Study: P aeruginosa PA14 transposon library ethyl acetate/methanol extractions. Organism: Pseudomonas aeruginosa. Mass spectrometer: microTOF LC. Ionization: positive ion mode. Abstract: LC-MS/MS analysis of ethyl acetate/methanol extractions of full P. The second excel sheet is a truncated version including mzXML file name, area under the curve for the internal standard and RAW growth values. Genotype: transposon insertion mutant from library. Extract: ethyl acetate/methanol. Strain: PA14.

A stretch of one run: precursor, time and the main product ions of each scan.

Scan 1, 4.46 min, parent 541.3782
#mz	INTENSITY
270.1864	100
272.2013	77
271.1890	14
273.2020	10

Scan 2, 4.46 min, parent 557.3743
#mz	INTENSITY
272.2023	100
270.1850	69
288.1974	67
284.2040	15
271.1906	13
273.2076	11
286.1819	11
289.1972	7
285.2045	4

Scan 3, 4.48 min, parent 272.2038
#mz	INTENSITY
272.2031	100
159.0701	34
172.0771	19
270.1869	17
184.0769	13
185.0836	7
186.0897	4
173.0815	4
160.0727	4
168.0813	2
175.0627	2
198.0919	1

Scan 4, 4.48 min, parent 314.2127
#mz	INTENSITY
314.2112	100
159.0690	77
172.0736	50
184.0766	29
185.0837	21
158.0603	18
162.0564	14
210.0918	13
132.0432	12
174.0558	12
212.1045	12
160.0725	11
175.0625	11
176.0694	11

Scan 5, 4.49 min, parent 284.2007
#mz	INTENSITY
159.0683	100
175.0627	76
284.1995	70
172.0766	51
198.0917	43
184.0771	39
162.0548	30
186.0693	24
174.0548	23
185.0794	21
130.0630	19
188.0689	19
160.0721	14
176.0686	14

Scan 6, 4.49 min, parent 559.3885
#mz	INTENSITY
272.2010	100
288.1952	88
270.1851	35
289.1967	21
273.2054	16
271.1893	8

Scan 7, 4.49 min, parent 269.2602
#mz	INTENSITY
184.0760	100
159.0696	57
185.0831	55
172.0762	45
186.0887	17
168.0839	7
198.0919	6
173.0825	5
158.0604	4
145.0542	4

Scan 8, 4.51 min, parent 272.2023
#mz	INTENSITY
272.2031	100
159.0692	36
270.1872	31
184.0767	25
172.0770	22
185.0823	14
186.0863	5
175.0620	5
173.0813	4
168.0811	4
160.0728	3
198.0935	3
146.0596	1
130.0636	1

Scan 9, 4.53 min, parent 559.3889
#mz	INTENSITY
272.2026	100
288.1993	98
270.1862	82
289.2021	19
271.1953	12
273.2038	11
184.0828	11
190.0926	8
298.2166	8
299.2141	7
274.1902	7
344.1318	7
229.1228	6
185.0816	6

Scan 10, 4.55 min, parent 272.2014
#mz	INTENSITY
272.2018	100
159.0692	42
270.1859	36
184.0755	27
185.0833	18
172.0756	17
186.0836	8
175.0643	7
173.0810	5
168.0807	5
160.0714	4
188.0722	3
130.0669	2
146.0602	1

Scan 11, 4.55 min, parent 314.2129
#mz	INTENSITY
314.2139	100
159.0690	62
172.0754	55
184.0766	31
158.0602	23
186.0882	19
160.0744	17
188.0696	16
175.0661	14
198.0897	11
183.0673	11
185.0847	11
174.0588	10
162.0556	10

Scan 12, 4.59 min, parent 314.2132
#mz	INTENSITY
314.2116	100
159.0684	57
172.0772	40
184.0756	22
198.0924	15
160.0750	15
162.0549	14
188.0680	13
185.0826	13
158.0600	13
173.0815	11
176.0731	10
296.2025	9
175.0618	9

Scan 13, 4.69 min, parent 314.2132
#mz	INTENSITY
314.2131	100
159.0682	50
172.0764	48
184.0758	28
158.0606	18
175.0636	16
162.0548	14
198.0907	14
185.0793	12
183.0691	11
196.0728	10
296.2007	10
176.0691	9
160.0741	8

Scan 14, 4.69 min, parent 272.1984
#mz	INTENSITY
272.1990	100
270.1851	55
159.0680	53
172.0774	35
184.0758	32
175.0667	17
185.0863	17
198.0874	8
173.0797	8
168.0842	6
160.0700	6
186.0678	5
158.0615	5
188.0712	5

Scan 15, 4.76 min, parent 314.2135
#mz	INTENSITY
314.2131	100
159.0667	39
172.0771	32
158.0596	20
184.0739	19
198.0914	18
175.0627	16
162.0550	13
188.0718	13
160.0737	10
176.0721	10
216.1033	9
183.0685	8
185.0865	8

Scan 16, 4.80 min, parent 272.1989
#mz	INTENSITY
272.1972	100
159.0679	75
270.1849	67
184.0791	58
172.0769	46
175.0630	20
168.0835	18
185.0831	13
147.0705	13
186.0815	10
188.0730	10
198.0861	10
228.1195	8
146.0604	6

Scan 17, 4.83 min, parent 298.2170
#mz	INTENSITY
298.2162	100
159.0677	28
172.0739	27
185.0815	18
184.0747	15
296.2037	10
198.0914	10
146.0592	7
160.0741	7
173.0834	6
211.0984	6
210.0905	6
224.1049	5
175.0617	4

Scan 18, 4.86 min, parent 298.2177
#mz	INTENSITY
298.2176	100
184.0759	30
159.0682	26
185.0827	22
172.0754	16
296.2004	9
186.0903	7
173.0790	5
210.0894	5
198.0920	5
158.0612	4
183.0696	3
160.0739	3
168.0827	3

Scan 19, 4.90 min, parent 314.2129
#mz	INTENSITY
314.2120	100
159.0695	26
175.0634	23
184.0752	17
312.2296	15
198.0923	14
172.0750	13
188.0699	13
174.0578	8
162.0556	8
146.0588	7
158.0610	5
173.0802	5
185.0854	5

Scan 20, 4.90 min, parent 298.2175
#mz	INTENSITY
298.2162	100
184.0753	36
159.0687	34
172.0758	21
185.0842	15
186.0895	10
198.0897	4
168.0790	4
160.0773	3
173.0815	3
296.1966	3
199.0926	3
174.0555	2
175.0637	1

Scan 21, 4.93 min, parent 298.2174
#mz	INTENSITY
298.2178	100
184.0761	27
159.0673	27
172.0762	18
185.0817	13
186.0901	6
160.0713	5
168.0840	3
198.0955	2
183.0690	2
173.0789	2
296.2020	2
210.0891	2
146.0612	2

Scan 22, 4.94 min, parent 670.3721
#mz	INTENSITY
315.1077	100
381.2565	98
537.2178	53
503.2429	42
527.3134	32
153.1338	30
263.0388	26
331.1505	24
313.1370	21
171.1371	21
245.0408	19
373.1609	17
391.1422	17
382.2834	16

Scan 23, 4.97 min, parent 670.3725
#mz	INTENSITY
315.1061	100
381.2601	65
211.1328	41
503.2483	28
239.0869	20
527.3155	20
215.0839	17
317.1314	17
185.0055	16
313.1371	15
333.1234	14
427.1903	14
153.1279	14
85.0348	13

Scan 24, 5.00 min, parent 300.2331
#mz	INTENSITY
300.2336	100
298.2186	71
184.0769	29
159.0689	26
172.0770	20
185.0838	17
186.0905	6
198.0939	4
173.0834	4
168.0805	4
160.0723	2

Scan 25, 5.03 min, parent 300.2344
#mz	INTENSITY
300.2323	100
298.2172	35
159.0686	19
184.0754	13
172.0754	13
185.0825	8
186.0899	4
160.0716	3
173.0799	3
198.0898	2
168.0821	1

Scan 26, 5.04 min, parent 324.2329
#mz	INTENSITY
324.2303	100
172.0769	39
198.0915	27
184.0704	17
159.0664	12
199.0917	11
186.0914	9
185.0882	8
160.0744	7
225.1160	6
191.0332	5
83.0829	5
190.0334	5
211.1055	4

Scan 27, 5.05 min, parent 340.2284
#mz	INTENSITY
340.2256	100
159.0688	30
198.0898	24
196.0743	23
184.0716	18
185.0839	12
197.0786	12
160.0771	12
172.0759	11
186.0614	10
183.0666	8
214.0962	8
188.0707	7
294.1783	7

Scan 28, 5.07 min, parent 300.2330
#mz	INTENSITY
300.2313	100
298.2139	50
159.0677	20
184.0767	18
172.0754	17
185.0816	9
173.0820	3
186.0875	3
198.0899	3
175.0585	2
160.0738	2

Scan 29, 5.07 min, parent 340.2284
#mz	INTENSITY
340.2294	100
172.0759	89
159.0688	58
184.0740	35
324.2308	30
183.0689	25
196.0766	22
173.0841	21
198.0902	20
158.0573	20
162.0532	19
228.1411	15
186.0552	15
197.0785	14

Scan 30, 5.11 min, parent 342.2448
#mz	INTENSITY
342.2413	100
159.0685	30
172.0785	25
324.2321	14
176.0708	13
198.0907	13
186.0903	11
158.0619	11
184.0715	10
162.0578	9
175.0583	9
340.2184	9
160.0684	7
325.2339	7

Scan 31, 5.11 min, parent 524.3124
#mz	INTENSITY
211.1333	100
381.2621	82
357.1938	51
153.1420	24
302.1801	18
172.1719	17
314.0959	17
298.2154	16
246.0375	16
326.2882	16
439.2089	16
129.0532	15
263.0397	15
212.1304	15

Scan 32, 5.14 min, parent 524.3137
#mz	INTENSITY
211.1296	100
381.2554	67
357.1870	48
263.1189	23
153.1243	15
171.1398	15
187.0622	12
245.0476	12
305.1306	12
335.1383	10
221.1079	9
79.0546	9
154.1335	9
158.9984	8

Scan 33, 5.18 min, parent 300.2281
#mz	INTENSITY
300.2275	100
298.2203	81
172.0754	34
159.0664	26
184.0726	23
185.0852	17
160.0775	15
198.0895	13
173.0785	12
146.0599	10
187.0676	8
183.0662	8
188.0663	8
71.0566	7

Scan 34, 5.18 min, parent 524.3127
#mz	INTENSITY
357.1899	100
211.1291	72
381.2607	53
305.1241	18
363.2495	17
245.0291	14
171.1380	14
153.1257	13
300.2336	12
496.0843	12
263.0388	11
274.1005	10
167.0025	10
382.2812	10

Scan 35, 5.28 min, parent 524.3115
#mz	INTENSITY
381.2609	100
357.1920	66
211.1303	43
153.1274	32
154.1338	20
305.1316	19
227.1007	17
169.0518	16
158.9987	14
263.0467	14
171.1424	13
397.2231	13
245.1059	9
111.1153	9

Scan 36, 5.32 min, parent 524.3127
#mz	INTENSITY
211.1319	100
381.2599	90
357.1899	60
153.1275	30
305.1265	22
203.0213	14
171.1394	13
263.1127	13
227.0937	13
245.1118	13
433.2423	11
187.0614	11
185.0119	10
264.1309	8

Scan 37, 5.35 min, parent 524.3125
#mz	INTENSITY
381.2617	100
357.1885	74
211.1329	60
263.1134	19
153.1260	18
85.0269	16
423.2598	13
135.1226	13
245.0367	13
158.9986	11
239.1085	11
171.1359	10
219.0159	10
161.0061	10

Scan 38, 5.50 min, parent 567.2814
#mz	INTENSITY
567.2800	100
565.3653	18
153.0044	10
106.0678	8
210.9352	8
525.7623	7
251.1133	7
563.4051	7
259.1563	7
322.2948	7
525.3240	6
325.1389	6
516.1747	6
318.1656	5

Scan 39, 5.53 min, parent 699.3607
#mz	INTENSITY
699.3619	100
409.3005	6
315.1068	5
197.0538	3
555.3550	3
169.0469	3
152.0127	3
190.0925	3
257.1082	3
172.1438	3
211.1390	2
192.0838	2
239.0993	2
358.1779	2

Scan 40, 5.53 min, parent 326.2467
#mz	INTENSITY
326.2483	100
184.0730	41
185.0845	22
159.0681	18
144.0489	14
167.0720	13
172.0702	13
271.1211	12
324.2432	12
146.0263	10
202.0873	9
227.0914	9
120.0465	9
162.0597	8

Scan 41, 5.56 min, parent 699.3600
#mz	INTENSITY
699.3602	100
358.1533	12
333.1176	11
586.7755	11
555.3526	11
189.1443	11
409.2989	11
697.4111	10
341.2702	9
78.0043	9
344.2614	9
162.0920	9
390.1535	9
166.0599	8

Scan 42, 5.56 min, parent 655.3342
#mz	INTENSITY
655.3340	100
189.0918	3
511.3863	2
475.7265	2
314.2097	2
177.0198	2
597.1661	2
147.0477	2
153.1226	2
297.2616	2
614.3441	1
222.0858	1
541.0720	1
580.5541	1

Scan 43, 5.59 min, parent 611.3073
#mz	INTENSITY
611.3052	100
146.0726	2
254.1014	2
263.0387	2
193.0652	2
469.0070	2
379.1522	2
368.1985	2
607.8987	2
149.0485	2
174.9648	2
282.1580	2
399.2198	2
165.0018	1

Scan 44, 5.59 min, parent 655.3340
#mz	INTENSITY
655.3298	100
297.2332	11
381.2571	11
653.4159	10
191.0688	9
384.9955	8
97.0641	7
349.1985	6
260.1830	5
313.3512	5
477.2286	5
136.1280	5

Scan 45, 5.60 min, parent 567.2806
#mz	INTENSITY
567.2792	100
177.1129	5
565.3741	4
286.1874	3
289.2146	3
211.0922	3
147.0475	2
298.1718	2
437.2213	2

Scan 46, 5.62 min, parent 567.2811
#mz	INTENSITY
567.2808	100
229.0548	1
97.0265	1
201.0011	1
143.0025	1
328.7113	1
367.1476	1
547.2871	1
494.0990	1
495.0771	1
380.1336	1
541.3387	1
264.1462	1
296.3477	1

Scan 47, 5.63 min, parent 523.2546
#mz	INTENSITY
523.2535	100
521.3470	3
149.1386	2
492.0043	2
135.1186	2
167.1623	2
385.1710	2
168.1445	2
249.1371	2

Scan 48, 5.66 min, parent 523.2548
#mz	INTENSITY
523.2546	100
381.2652	2
520.3277	2
171.1330	2
146.0753	2
207.0738	2
521.4550	2
242.1492	1
265.1727	1
153.1225	1
263.0388	1
323.1645	1
339.1357	1
209.0413	1

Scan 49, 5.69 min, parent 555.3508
#mz	INTENSITY
555.3481	100
357.1880	42
553.3347	36
211.1288	33
409.2877	31
385.2183	18
407.2747	13
408.2796	12
169.0408	10
239.1636	10
313.0901	9
237.1477	8
410.2910	8
314.0922	8

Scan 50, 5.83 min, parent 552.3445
#mz	INTENSITY
409.2881	100
357.1856	67
211.1285	30
385.2167	28
153.1313	27
199.1704	26
171.1343	23
340.3144	22
181.1592	21
239.1609	17
163.1483	15
85.0288	12
245.0287	12
135.1035	11

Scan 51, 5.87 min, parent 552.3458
#mz	INTENSITY
357.1887	100
409.2907	73
385.2185	41
211.1342	30
163.1471	27
239.1583	27
199.1727	25
181.1591	22
263.1117	20
187.0677	18
287.1151	16
171.1411	16
203.0201	14
341.1572	14

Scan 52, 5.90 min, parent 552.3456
#mz	INTENSITY
409.2937	100
211.1292	56
239.1609	30
357.1955	29
171.1411	22
187.0632	22
199.1704	21
85.0323	20
329.1267	18
286.1632	17
487.3626	16
100.0186	15
270.1908	15
285.1850	15

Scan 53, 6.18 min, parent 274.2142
#mz	INTENSITY
274.2133	100
272.1996	40
258.1830	33
159.0671	18
175.0640	17
259.1877	12
230.1562	12
214.0850	8
170.0592	7
249.1372	7
179.0610	7
160.1260	6
176.1474	6
260.1996	6

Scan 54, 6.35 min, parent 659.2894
#mz	INTENSITY
659.2885	100
267.1271	12
182.1614	10
219.1785	9
583.2585	9
657.3963	8
409.1890	7
147.0086	7
415.1807	5
327.2790	5
582.2484	4

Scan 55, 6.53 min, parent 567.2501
#mz	INTENSITY
294.0619	100
567.2551	27
295.0676	21
247.2436	14
109.1021	11
523.2574	11
149.1263	7
252.0531	7
286.3492	7
157.1235	7
397.1340	7
350.0209	6
331.2121	6
227.1006	5

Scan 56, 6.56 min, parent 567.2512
#mz	INTENSITY
294.0601	100
567.2441	27
295.0708	8
284.2961	8
265.2557	6
247.2417	5
270.1888	4
381.0411	4
312.0714	4
111.1152	3
267.0235	3
435.3175	3
195.1760	3
249.2376	3

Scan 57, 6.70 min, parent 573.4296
#mz	INTENSITY
573.4359	100
286.1740	11
273.2042	9
535.4224	8
248.2625	8
288.1920	7
553.3427	7
385.2583	7
187.0723	6
353.1044	6
557.4136	6
439.2363	6
334.1652	6
455.3588	6

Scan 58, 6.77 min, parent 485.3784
#mz	INTENSITY
485.3770	100
191.0512	12
200.1073	8
425.3476	7
483.3402	7
308.1712	6
483.4732	6
303.1897	5
385.2332	5
163.1566	5
268.1391	5

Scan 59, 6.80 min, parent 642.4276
#mz	INTENSITY
642.4222	100
177.1127	15
311.2895	12
286.1672	10
144.0714	10
336.0434	10
389.2215	9
613.4110	9
85.0993	8
261.1604	8
172.1098	8
573.3875	8
409.1508	8
441.1749	8

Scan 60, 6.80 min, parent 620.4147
#mz	INTENSITY
620.4055	100
144.0763	22
618.4678	15
102.0689	12
310.3118	12
133.0812	10
376.1788	9
483.8232	8
237.0724	7
301.1064	7
421.2294	7
604.6179	7
287.2124	6
573.3643	6
